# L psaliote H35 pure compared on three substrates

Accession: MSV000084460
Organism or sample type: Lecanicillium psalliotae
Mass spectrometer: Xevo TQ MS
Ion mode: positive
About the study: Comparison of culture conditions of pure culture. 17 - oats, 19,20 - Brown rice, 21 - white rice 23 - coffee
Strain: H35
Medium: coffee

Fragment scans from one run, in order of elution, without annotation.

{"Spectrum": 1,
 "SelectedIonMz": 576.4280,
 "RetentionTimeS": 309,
 "peakList": [[325.084,87],[531.296,40],[533.267,37],[534.196,43],[535.217,35],[536.299,35],[537.249,100],[538.179,38],[538.226,48],[538.254,76],[559.236,37],[559.376,39]]}

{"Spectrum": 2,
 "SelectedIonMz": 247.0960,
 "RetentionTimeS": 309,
 "peakList": [[178.083,92],[190.070,41],[192.093,42],[193.100,75],[201.050,100],[205.105,49],[206.059,64],[207.111,42],[208.089,42],[208.885,38],[217.094,41],[219.093,53],[219.113,49],[220.123,61],[221.091,46],[221.135,69],[228.101,57],[231.096,40],[232.102,39],[232.127,39],[234.068,38]]}

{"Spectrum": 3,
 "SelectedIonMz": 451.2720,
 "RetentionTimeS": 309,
 "peakList": [[323.193,100],[323.207,32],[324.199,51],[409.134,31],[410.187,43],[411.126,84],[411.164,33],[411.266,49],[412.134,46],[433.238,36]]}

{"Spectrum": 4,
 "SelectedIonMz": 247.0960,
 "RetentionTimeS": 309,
 "peakList": [[164.998,17],[167.856,17],[177.106,12],[178.080,17],[192.099,12],[194.106,20],[201.047,35],[205.097,14],[206.030,26],[206.082,22],[206.101,14],[206.117,17],[207.088,14],[207.934,31],[218.101,20],[219.084,16],[221.080,12],[221.089,22],[221.136,11],[228.103,21],[231.119,12],[232.091,22],[233.128,14],[234.104,32],[247.093,100]]}

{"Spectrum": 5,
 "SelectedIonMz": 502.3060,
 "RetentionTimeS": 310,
 "peakList": [[160.077,67],[174.054,100],[175.083,76],[459.180,73],[459.254,62],[461.167,58],[462.213,54],[463.172,56],[464.149,68],[467.346,63],[483.247,56],[483.333,68],[484.195,89],[485.223,55],[486.222,72],[486.274,53]]}

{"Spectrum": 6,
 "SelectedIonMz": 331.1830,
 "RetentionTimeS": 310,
 "peakList": [[95.060,17],[196.085,12],[249.873,17],[289.120,20],[289.228,12],[290.150,12],[291.102,17],[292.057,13],[292.117,15],[302.109,15],[305.113,14],[316.103,12],[316.132,16],[331.183,100]]}

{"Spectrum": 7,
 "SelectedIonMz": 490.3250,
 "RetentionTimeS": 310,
 "peakList": [[319.201,28],[320.155,20],[408.134,20],[410.127,40],[414.189,18],[448.184,18],[450.094,17],[451.192,25],[471.249,20],[472.178,18],[472.290,18],[474.336,44],[490.327,100]]}

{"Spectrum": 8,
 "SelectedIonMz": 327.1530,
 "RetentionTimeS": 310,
 "peakList": [[174.859,12],[180.867,9],[189.867,12],[202.859,11],[204.857,17],[215.890,23],[216.888,15],[217.885,33],[243.884,54],[244.884,13],[245.880,47],[246.855,11],[258.148,11],[282.195,10],[285.102,100],[286.109,34],[287.118,11],[308.128,11],[309.182,10],[309.200,11]]}

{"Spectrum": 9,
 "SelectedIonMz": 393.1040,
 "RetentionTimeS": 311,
 "peakList": [[199.151,9],[311.099,6],[349.258,8],[350.128,6],[350.181,5],[351.180,7],[351.225,6],[352.108,7],[352.161,9],[353.143,7],[353.209,100],[354.106,7],[354.218,22],[355.122,8],[355.211,6],[374.141,6],[378.167,9],[393.107,12]]}

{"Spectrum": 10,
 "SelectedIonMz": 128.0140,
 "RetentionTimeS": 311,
 "peakList": [[103.049,29],[115.962,100],[116.059,40]]}

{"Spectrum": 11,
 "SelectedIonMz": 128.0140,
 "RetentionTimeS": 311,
 "peakList": [[78.048,59],[86.014,43],[102.049,71],[103.057,100],[124.964,41]]}

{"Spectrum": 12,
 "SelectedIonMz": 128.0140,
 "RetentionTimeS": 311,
 "peakList": [[104.050,100]]}

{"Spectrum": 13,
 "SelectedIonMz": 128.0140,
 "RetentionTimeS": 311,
 "peakList": [[78.049,49],[88.001,70],[102.046,84],[103.057,100]]}

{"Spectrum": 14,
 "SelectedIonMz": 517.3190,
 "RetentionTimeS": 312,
 "peakList": [[122.097,3],[177.102,3],[184.073,3],[273.160,100],[274.162,20],[358.249,16],[359.250,5],[386.246,4],[404.255,4]]}

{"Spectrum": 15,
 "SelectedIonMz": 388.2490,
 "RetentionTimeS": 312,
 "peakList": [[308.125,100],[309.112,70],[346.140,79],[347.109,46],[347.138,51],[347.176,41],[348.156,97],[349.142,53],[349.161,45],[350.150,54],[351.138,51],[351.165,37],[359.126,43],[359.234,80],[362.248,35],[363.207,41],[372.252,41]]}

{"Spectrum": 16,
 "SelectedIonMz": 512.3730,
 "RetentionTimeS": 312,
 "peakList": [[160.075,9],[255.209,5],[255.236,8],[312.289,100],[313.294,15],[338.304,8],[471.180,9],[472.110,15],[472.156,12],[473.143,9],[473.202,9],[474.091,5],[474.238,7],[475.112,10],[494.205,5]]}

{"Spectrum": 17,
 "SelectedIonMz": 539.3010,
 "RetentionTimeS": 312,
 "peakList": [[273.161,52],[295.143,60],[381.174,37],[426.234,100],[479.306,38],[497.223,55],[497.257,47],[497.298,50],[498.246,41],[498.296,47],[499.168,40],[499.216,50],[499.297,50],[500.119,40],[500.150,41],[500.200,49],[501.249,47],[521.257,41]]}

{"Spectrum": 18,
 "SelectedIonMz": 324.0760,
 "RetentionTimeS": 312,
 "peakList": [[166.159,40],[202.854,6],[213.892,7],[215.887,21],[217.887,8],[243.885,28],[244.887,5],[245.883,5],[279.245,11],[281.113,6],[282.045,7],[283.132,5],[284.097,11],[284.124,5],[285.102,100],[286.109,9],[296.125,6],[297.117,5],[297.216,7],[303.115,9],[309.182,7],[324.075,6]]}

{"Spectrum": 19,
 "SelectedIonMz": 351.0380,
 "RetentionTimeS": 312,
 "peakList": [[255.212,59],[267.170,38],[292.189,47],[307.132,38],[308.124,39],[308.153,38],[309.125,43],[309.155,37],[310.143,56],[310.167,72],[310.211,35],[311.089,44],[311.167,100],[312.097,36],[312.129,40],[322.141,37],[325.250,71],[329.175,90]]}

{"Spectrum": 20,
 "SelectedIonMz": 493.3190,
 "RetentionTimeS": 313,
 "peakList": [[120.081,26],[181.099,15],[273.155,19],[325.089,28],[336.227,83],[337.226,20],[364.223,100],[399.711,46],[411.130,19],[412.124,36],[412.159,35],[453.144,18],[454.156,26],[455.192,21],[475.328,22]]}

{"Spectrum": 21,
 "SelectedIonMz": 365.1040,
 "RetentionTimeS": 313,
 "peakList": [[280.129,4],[281.136,3],[285.102,4],[307.129,3],[307.260,6],[322.145,4],[323.050,3],[323.104,7],[323.137,6],[324.117,100],[325.117,33],[325.150,4],[326.132,24],[326.972,3],[327.078,3],[327.122,17],[328.146,3]]}

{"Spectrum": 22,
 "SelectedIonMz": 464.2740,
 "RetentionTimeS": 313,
 "peakList": [[151.071,25],[160.077,32],[313.155,55],[383.141,36],[384.139,50],[385.189,35],[422.124,33],[422.240,37],[423.188,39],[423.241,36],[424.141,34],[424.169,28],[425.088,27],[425.169,55],[433.251,29],[446.231,31],[447.159,28],[464.272,100]]}

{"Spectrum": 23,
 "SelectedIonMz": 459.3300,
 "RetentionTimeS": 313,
 "peakList": [[132.082,4],[160.076,100],[161.080,10],[177.102,6],[387.126,2],[403.144,2],[417.155,18],[418.152,5],[419.164,17],[420.175,4],[421.161,4],[441.346,11],[442.336,14],[443.332,3]]}

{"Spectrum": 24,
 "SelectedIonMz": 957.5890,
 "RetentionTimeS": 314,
 "peakList": [[810.473,100],[811.474,42]]}

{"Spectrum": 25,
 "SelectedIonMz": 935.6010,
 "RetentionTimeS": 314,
 "peakList": [[70.066,13],[86.097,4],[127.088,4],[155.081,20],[166.087,5],[223.109,3],[249.159,3],[275.171,2],[277.156,30],[278.156,4],[302.155,3],[320.160,87],[321.163,13],[362.244,24],[363.249,3],[390.238,100],[391.241,17],[392.246,2],[433.242,7],[475.327,9],[503.321,60],[504.323,20],[505.329,2],[616.414,3],[617.413,3]]}

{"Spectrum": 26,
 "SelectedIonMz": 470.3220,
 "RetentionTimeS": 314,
 "peakList": [[181.101,23],[192.063,22],[208.115,26],[259.124,20],[334.150,25],[362.180,100],[362.682,36],[370.197,23],[385.178,23],[423.274,47],[429.183,21],[429.277,26],[453.176,33],[454.170,21],[455.177,40],[456.256,20],[470.322,99]]}

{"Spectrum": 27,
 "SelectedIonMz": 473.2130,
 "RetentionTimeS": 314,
 "peakList": [[145.099,24],[192.064,23],[277.158,30],[322.130,22],[351.066,29],[361.182,26],[362.180,100],[362.682,27],[402.131,27],[414.170,32],[429.130,28],[447.279,26],[455.240,30],[456.175,40],[459.340,47]]}

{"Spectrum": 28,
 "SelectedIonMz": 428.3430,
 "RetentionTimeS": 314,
 "peakList": [[133.105,25],[191.110,18],[285.185,82],[286.191,45],[303.194,80],[304.203,22],[311.196,22],[339.233,31],[368.344,25],[386.147,20],[387.148,19],[388.151,23],[409.312,100],[410.314,55],[410.364,54]]}

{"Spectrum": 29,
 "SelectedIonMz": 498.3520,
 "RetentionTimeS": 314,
 "peakList": [[146.061,21],[160.076,13],[173.070,7],[174.055,100],[176.071,26],[184.074,45],[185.076,10],[191.082,26],[236.151,32],[400.709,8],[416.160,7],[417.153,34],[419.172,54],[420.177,8],[457.194,10],[458.204,8],[480.370,31],[481.370,10],[483.350,11]]}

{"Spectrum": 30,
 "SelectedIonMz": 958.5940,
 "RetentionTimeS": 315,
 "peakList": [[306.071,11],[326.267,8],[342.132,10],[455.236,8],[460.279,10],[527.318,11],[560.333,18],[601.187,11],[604.233,8],[642.421,8],[644.013,10],[644.817,10],[714.287,8],[751.456,7],[793.475,7],[809.497,11],[810.472,100],[811.472,45],[812.594,11]]}

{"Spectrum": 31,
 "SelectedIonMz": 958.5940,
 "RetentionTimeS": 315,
 "peakList": [[205.047,15],[224.165,7],[293.148,11],[333.160,7],[368.247,15],[453.069,9],[486.111,9],[518.090,8],[527.318,12],[542.329,8],[543.336,10],[583.166,7],[610.402,13],[641.413,9],[709.196,7],[810.472,100],[811.473,22],[822.753,10],[825.443,10],[857.575,7],[884.697,9],[899.293,7],[956.536,7]]}

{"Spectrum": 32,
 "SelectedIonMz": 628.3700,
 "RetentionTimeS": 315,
 "peakList": [[234.113,1],[235.102,2],[395.170,1],[443.212,1],[445.227,2],[447.267,1],[464.751,1],[527.240,1],[536.683,1],[567.518,1],[585.261,1],[586.250,1],[587.158,1],[587.201,1],[589.198,1],[589.241,1],[591.241,1],[599.247,1],[602.209,1],[609.421,1],[610.351,1],[610.432,1],[611.324,1],[612.413,1],[613.284,1],[626.361,1],[628.374,100]]}

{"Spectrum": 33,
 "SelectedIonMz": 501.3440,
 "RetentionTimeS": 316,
 "peakList": [[144.101,4],[160.079,12],[174.055,12],[201.130,4],[236.150,27],[237.153,39],[238.154,23],[401.320,5],[419.160,10],[422.166,4],[457.253,4],[463.174,3],[463.250,7],[480.365,4],[481.374,9],[482.372,100],[483.375,16],[485.228,5],[499.384,9]]}

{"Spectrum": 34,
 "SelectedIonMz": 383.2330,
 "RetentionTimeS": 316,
 "peakList": [[128.106,36],[146.080,48],[341.108,85],[342.128,80],[343.114,100],[343.137,59],[343.160,52],[345.165,40],[368.355,45]]}

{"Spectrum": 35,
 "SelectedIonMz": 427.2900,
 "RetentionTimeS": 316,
 "peakList": [[202.110,85],[269.245,59],[311.292,69],[326.266,100],[326.299,86],[346.127,48],[368.343,69],[384.142,54],[386.131,70],[388.124,61],[388.151,53],[389.136,94]]}

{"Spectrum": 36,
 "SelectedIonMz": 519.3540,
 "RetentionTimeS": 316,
 "peakList": [[417.297,36],[418.297,10],[433.292,100],[434.291,34],[479.154,8],[480.193,7],[480.274,7],[481.238,7],[501.255,8]]}

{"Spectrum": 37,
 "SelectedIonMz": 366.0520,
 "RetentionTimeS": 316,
 "peakList": [[242.153,100],[243.156,22],[255.139,8],[283.100,8],[284.112,11],[285.097,11],[307.257,15],[310.140,13],[324.120,12],[324.151,17],[325.130,11],[327.077,15],[347.131,9]]}

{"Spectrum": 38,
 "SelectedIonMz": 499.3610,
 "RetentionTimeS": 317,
 "peakList": [[144.103,4],[236.150,100],[237.152,11],[419.173,2],[480.368,100],[481.372,36],[482.375,8]]}

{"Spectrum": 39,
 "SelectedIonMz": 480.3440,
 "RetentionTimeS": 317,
 "peakList": [[144.099,96],[144.108,83],[145.105,40],[160.075,100],[200.129,29],[393.298,44],[436.377,59],[437.387,35],[438.137,27],[440.163,33],[441.178,29],[441.293,32],[463.282,38],[463.329,29],[464.168,27],[464.317,32]]}

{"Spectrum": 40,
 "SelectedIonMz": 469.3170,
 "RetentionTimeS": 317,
 "peakList": [[132.083,3],[160.076,100],[161.081,9],[175.089,3],[292.264,6],[310.274,14],[311.277,3],[368.107,5],[369.109,2],[386.119,11],[387.123,7],[388.128,2],[424.320,7],[425.328,3],[434.305,3],[451.332,34],[452.319,28],[453.310,4],[453.338,4]]}
